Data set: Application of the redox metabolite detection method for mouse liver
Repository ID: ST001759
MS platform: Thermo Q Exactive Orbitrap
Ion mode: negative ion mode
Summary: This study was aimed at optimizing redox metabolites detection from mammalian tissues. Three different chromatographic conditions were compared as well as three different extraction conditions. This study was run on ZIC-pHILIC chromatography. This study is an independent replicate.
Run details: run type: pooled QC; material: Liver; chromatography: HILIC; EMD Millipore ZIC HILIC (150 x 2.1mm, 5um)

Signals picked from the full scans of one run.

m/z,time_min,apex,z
222.915,8.36,1.4e5,-
254.015,8.38,2.0e5,-
394.965,8.41,7.5e5,1
115.076,8.44,3.8e5,-
96.977,8.46,1.0e5,-
121.030,8.51,3.3e5,-
112.986,8.51,1.2e5,-
394.966,8.54,8.0e5,1
139.985,8.56,2.9e5,-
217.033,8.61,1.1e5,-
113.024,8.64,5.0e5,-
195.051,8.69,1.2e7,1
147.030,8.69,1.9e5,-
161.046,8.69,1.8e5,-
383.101,8.69,1.8e5,1
143.035,8.69,1.4e5,-
118.051,8.72,1.5e5,-
99.009,8.72,1.0e5,-
367.106,8.74,1.1e6,1
394.965,8.74,1.1e6,1
179.056,8.74,4.4e5,-
332.076,8.74,3.9e5,-
265.148,8.74,3.7e5,1
215.033,8.74,3.6e5,1
101.024,8.74,3.3e5,-
366.109,8.74,2.6e5,-
242.052,8.74,2.2e5,-
288.120,8.74,2.0e5,1
283.030,8.74,1.8e5,1
333.068,8.74,1.3e5,1
664.120,8.74,1.3e5,-
348.025,8.74,1.1e5,1
154.062,8.77,1.1e6,1
353.054,8.79,4.7e5,1
119.035,8.79,1.5e5,-
89.024,8.82,7.6e5,1
101.024,8.82,3.7e5,-
394.966,8.84,9.9e5,1
331.072,8.84,3.2e6,-
91.022,8.84,1.0e6,-
135.971,8.84,7.5e5,-
115.076,8.84,4.2e5,-
71.014,8.84,3.0e5,-
111.009,8.84,1.3e5,-
93.035,8.87,1.8e5,-
371.084,8.89,1.4e5,-
363.074,8.89,6.9e5,1
272.089,8.89,3.5e5,1
362.078,8.89,1.9e5,-
94.981,8.92,2.8e6,-
71.014,8.92,3.0e5,-
175.013,8.92,2.2e5,-
395.021,8.94,1.2e5,-
175.032,8.97,7.6e5,-
87.009,8.97,5.7e5,-
318.096,8.97,1.2e5,1
131.035,8.97,1.2e5,-
189.004,8.97,1.2e5,-
99.009,8.97,1.1e5,-
373.039,8.99,6.6e5,1
191.020,8.99,5.5e5,-
129.019,8.99,4.7e5,-
88.040,8.99,3.0e5,-
367.053,8.99,3.0e5,1
544.070,8.99,1.1e5,1
520.036,8.99,1.1e5,-
175.011,8.99,9.9e4,-
175.016,9.02,7.5e5,-
351.057,9.04,3.3e6,-
358.047,9.04,1.2e6,-
91.022,9.04,1.1e6,-
143.108,9.04,7.7e5,-
113.024,9.04,6.1e5,-
126.003,9.04,4.2e5,-
121.030,9.04,3.6e5,1
171.007,9.04,2.1e5,-
278.999,9.04,1.9e5,-
361.048,9.04,1.8e5,-
85.030,9.04,1.8e5,-
73.030,9.04,1.4e5,-
394.966,9.06,1.6e6,1
522.088,9.06,4.1e5,-
175.025,9.07,1.1e8,1
346.056,9.07,3.9e6,1
115.004,9.07,3.3e6,1
174.017,9.07,1.0e6,-
89.024,9.07,6.4e5,-
322.022,9.07,6.0e5,1
71.014,9.07,2.9e5,-
76.970,9.07,2.6e5,-
197.007,9.07,2.2e5,-
493.053,9.07,1.3e5,-
306.986,9.07,1.2e5,-
365.037,9.07,1.1e5,-
124.012,9.07,1.1e5,-
127.004,9.07,1.0e5,-
321.014,9.07,9.9e4,-
359.043,9.09,5.2e6,1
300.040,9.09,1.2e6,1
352.061,9.09,4.7e5,-
